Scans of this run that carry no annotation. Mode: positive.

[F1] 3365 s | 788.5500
MZ = [184.0734, 185.0770, 186.0777, 603.5343]
intensity = [100, 15, 13, 6]

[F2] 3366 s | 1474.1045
MZ = [758.6710, 716.6563, 759.6700, 717.6559, 690.7146, 784.7898, 785.7765, 772.8069, 1416.3530, 730.7379, 773.7906, 941.8267, 942.8737, 742.7026, 691.7147, 1415.2643, 899.7377]
intensity = [100, 98, 65, 59, 17, 15, 14, 14, 10, 10, 7, 6, 6, 5, 5, 5, 4]

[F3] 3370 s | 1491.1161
MZ = [746.6543, 759.6929, 760.6818, 733.6706, 758.6233, 732.6574, 929.6991, 734.6508, 1433.3246, 773.6683]
intensity = [100, 26, 22, 21, 17, 14, 8, 6, 5, 4]

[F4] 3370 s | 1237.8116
MZ = [760.6045, 784.6598, 621.7469, 1004.9149, 1075.3263, 1220.3379, 651.2332, 608.9468, 661.1805, 653.1453, 835.2660, 1194.7988, 1156.4312, 759.0555, 977.6329, 439.6971, 895.6820, 958.2260, 378.2719, 639.5908, 1179.4153, 748.7905]
intensity = [100, 82, 66, 58, 57, 52, 43, 42, 42, 42, 42, 40, 38, 31, 29, 29, 27, 26, 26, 25, 19, 18]

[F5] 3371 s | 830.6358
MZ = [771.5864, 645.6652, 184.1319, 647.6007, 631.6694, 812.7944, 644.6368, 643.7284, 770.8508]
intensity = [100, 74, 26, 20, 13, 9, 7, 6, 5]

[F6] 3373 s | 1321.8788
MZ = [784.7932, 782.6447, 742.9072, 785.7858, 538.9685, 810.9926, 1238.9822, 1305.1620, 326.7128, 852.1478, 1287.0793, 1031.4916, 983.8875, 792.7925, 648.8055]
intensity = [100, 17, 13, 9, 8, 8, 7, 6, 6, 6, 6, 5, 5, 5, 5]

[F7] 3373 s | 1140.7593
MZ = [978.9347, 817.0088, 654.8925, 564.3838, 1123.0551, 839.4954, 452.5221, 998.9349, 1087.0602, 415.1602, 798.8759, 1082.3302, 636.6562, 720.7797, 464.4081, 653.9506, 916.9120, 530.3688, 1058.7927, 977.9644, 989.0259, 994.6252]
intensity = [100, 87, 60, 37, 27, 27, 26, 25, 24, 20, 19, 18, 17, 17, 17, 17, 16, 15, 14, 13, 13, 13]

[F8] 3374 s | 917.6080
MZ = [786.6945, 785.7632, 657.7199, 772.6595, 899.8517]
intensity = [100, 29, 24, 12, 7]

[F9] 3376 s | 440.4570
MZ = [422.4667]
intensity = [100]

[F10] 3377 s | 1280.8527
MZ = [1039.5555, 983.6456, 927.4950, 951.5001, 1007.5366, 1095.8240, 895.4199, 899.7130, 731.6207, 982.4728, 843.6487, 871.6133, 817.6772, 1063.7928, 873.5570, 985.7655, 929.8497, 675.4453, 787.6384, 1119.9181, 1151.8655, 1175.9700]
intensity = [100, 98, 62, 29, 24, 17, 17, 16, 15, 14, 13, 12, 11, 10, 8, 8, 6, 6, 5, 5, 5, 5]

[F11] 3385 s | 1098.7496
MZ = [612.6565, 936.7330, 774.6265, 594.7068, 498.4310, 785.7745, 1080.8772, 784.7368]
intensity = [100, 40, 22, 13, 11, 10, 10, 7]

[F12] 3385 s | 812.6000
MZ = [184.0735, 185.0771, 207.9981, 186.0778]
intensity = [100, 20, 11, 7]

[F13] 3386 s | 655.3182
MZ = [636.6729, 637.6829, 638.3651, 281.2329, 340.0497, 618.7232, 619.7426, 531.6127, 530.6242, 599.2822, 341.3077]
intensity = [100, 73, 67, 42, 18, 9, 5, 5, 5, 4, 4]

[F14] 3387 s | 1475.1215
MZ = [718.6738, 746.7186, 929.7614, 731.7029, 758.6765, 692.6542, 719.6682, 759.6796, 784.7323, 693.6685, 785.7168, 772.7141, 760.8077, 717.7073, 773.7651, 732.7351, 1418.3085, 706.7051, 930.5122, 941.8807, 967.8767, 942.8984]
intensity = [100, 96, 96, 80, 73, 61, 58, 51, 47, 37, 31, 25, 24, 18, 16, 13, 11, 11, 10, 9, 8, 8]

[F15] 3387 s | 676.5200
MZ = [312.2615, 311.2580, 313.2644, 184.0734, 286.2459, 365.2650, 285.2430, 364.2613, 287.2485, 366.2650, 340.2913]
intensity = [100, 63, 56, 49, 22, 16, 14, 10, 9, 8, 6]

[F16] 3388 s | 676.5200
MZ = [365.3324, 366.3325, 364.3384, 658.6580, 391.3463, 312.3234, 535.5875, 392.3651, 311.3246, 390.3277, 313.3250, 337.2916, 657.7456, 336.2735]
intensity = [100, 69, 67, 40, 23, 23, 19, 18, 15, 14, 13, 5, 4, 4]

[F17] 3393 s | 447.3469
MZ = [289.1068, 141.0586, 307.1866, 85.1062, 99.0970, 431.1154, 429.4715]
intensity = [100, 58, 27, 16, 13, 8, 7]

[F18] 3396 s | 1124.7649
MZ = [638.7635, 962.9233, 1106.9805, 566.4412, 858.4675, 1088.9978, 811.7982, 524.3960, 920.1842, 281.0208, 510.3129, 248.8118, 810.8564, 784.9329, 680.8954, 546.5419, 925.3634, 608.1558, 964.0576, 800.5513, 961.6257, 261.9084]
intensity = [100, 61, 54, 50, 49, 39, 33, 31, 30, 26, 26, 22, 22, 21, 21, 20, 20, 20, 19, 17, 17, 17]

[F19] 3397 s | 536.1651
MZ = [299.0620, 281.0514, 149.0450, 415.0368, 344.9765, 167.0556, 359.0287, 223.0637, 221.0845, 239.0951, 341.0180]
intensity = [100, 48, 44, 43, 21, 18, 16, 9, 9, 6, 6]

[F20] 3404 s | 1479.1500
MZ = [718.7163, 760.6882, 719.7018, 761.7080, 744.7213, 774.7151, 734.7343, 745.7218, 732.7975, 943.8944, 733.7965, 775.8259, 735.7783, 717.7723, 1420.3535, 901.9357, 944.8132, 1419.4275, 762.6293]
intensity = [100, 67, 58, 43, 22, 17, 15, 11, 11, 10, 9, 7, 7, 6, 6, 6, 6, 5, 5]

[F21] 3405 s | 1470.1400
MZ = [735.6952, 734.7002, 736.6843, 749.7379, 748.7271, 918.8566, 917.7789, 750.7959]
intensity = [100, 75, 32, 15, 11, 8, 5, 4]

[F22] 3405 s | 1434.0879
MZ = [184.0737, 1151.1082, 1151.2767, 1300.8688, 985.1765, 586.2213, 363.0380, 763.5236, 1085.7054, 1164.1942, 97.1191, 365.8690, 521.0455, 322.8195, 336.7454, 1305.4847, 1337.2897, 632.4311, 361.2769, 214.0804, 332.7013, 472.6748]
intensity = [100, 18, 13, 13, 8, 8, 8, 7, 7, 7, 7, 7, 7, 7, 7, 7, 7, 7, 7, 6, 6, 6]

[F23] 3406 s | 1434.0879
MZ = [718.7744, 734.6685, 760.5872, 716.5929, 563.7131, 731.6956, 730.7651, 807.6619, 717.6199, 1310.2000, 1326.4059, 720.0150, 761.5503, 732.5773, 925.6248, 343.6567, 736.6256, 513.6057, 692.6397, 981.4742, 901.7729]
intensity = [100, 66, 62, 41, 14, 10, 8, 8, 8, 7, 6, 5, 5, 5, 5, 5, 4, 4, 4, 4, 4]

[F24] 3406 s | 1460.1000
MZ = [760.7045, 742.8014, 744.7893, 718.6796, 716.5964, 732.7125, 589.7258, 761.5505, 730.6519, 756.7246, 1405.3534, 476.4307, 1439.9647, 908.6754, 899.7413, 1305.4115, 784.7699, 937.6990, 1047.5674]
intensity = [100, 61, 36, 31, 22, 19, 17, 16, 16, 14, 8, 6, 6, 5, 5, 4, 4, 4, 4]

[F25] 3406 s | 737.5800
MZ = [184.0736, 185.0772, 186.0779]
intensity = [100, 33, 28]

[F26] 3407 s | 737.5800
MZ = [184.0456, 185.0500, 186.0861, 187.1432]
intensity = [100, 42, 35, 5]

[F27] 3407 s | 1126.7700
MZ = [964.8929, 785.6459, 980.9972, 784.7424, 1068.1797, 1098.4652, 1096.7974, 1008.7690, 1118.8595, 995.5991, 639.8344, 643.5111, 593.3401, 524.2311, 966.7438, 1029.8705, 658.9187, 265.0784, 762.3859, 604.9128, 577.6600, 296.9637]
intensity = [100, 89, 86, 69, 49, 47, 43, 39, 38, 37, 37, 36, 34, 32, 32, 29, 29, 28, 26, 26, 23, 21]

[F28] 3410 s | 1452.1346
MZ = [718.6932, 734.6736, 692.6642, 760.7147, 748.6469, 732.7152, 917.8304, 717.7840, 1393.4283, 735.7139, 901.8507, 716.6512]
intensity = [100, 71, 26, 21, 13, 12, 10, 8, 8, 6, 5, 4]

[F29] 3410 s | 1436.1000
MZ = [184.0733, 308.0644, 1185.0894, 1151.1316, 1269.9415, 1269.2184, 640.1687, 1403.1815, 588.9017, 519.6571, 440.7974, 488.9482, 1126.0685, 1382.0486, 104.1079, 836.3937, 396.0634, 567.0501]
intensity = [100, 12, 11, 10, 9, 8, 7, 7, 6, 6, 6, 6, 6, 6, 6, 5, 5, 5]

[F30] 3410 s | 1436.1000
MZ = [718.7061, 732.6805, 885.7493, 858.7655, 762.6489, 884.6851, 761.6476, 719.8149, 901.8242, 736.8868, 859.7668, 1382.7793, 744.8960, 716.6087, 692.6633, 783.8594, 693.6856, 655.9600, 886.7656, 1426.0476, 702.6169, 700.6371]
intensity = [100, 46, 33, 28, 21, 18, 18, 17, 15, 12, 10, 9, 8, 7, 7, 7, 7, 6, 6, 6, 6, 6]

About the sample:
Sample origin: Homo sapiens
MS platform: LTQ Orbitrap Velos
Study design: Lipidomics of primary human airway epithelial cells infected with recombinant icMERS-CoV or mock-treated, sampled over a 0 to 48 h time course. The design compares infected with time-matched mock cells to define the host lipid response.
Material: primary human airway epithelial cells
Treatment: mock infection
Time: 36 h
Extract: MPLEx chloroform/methanol, lipid phase
Method: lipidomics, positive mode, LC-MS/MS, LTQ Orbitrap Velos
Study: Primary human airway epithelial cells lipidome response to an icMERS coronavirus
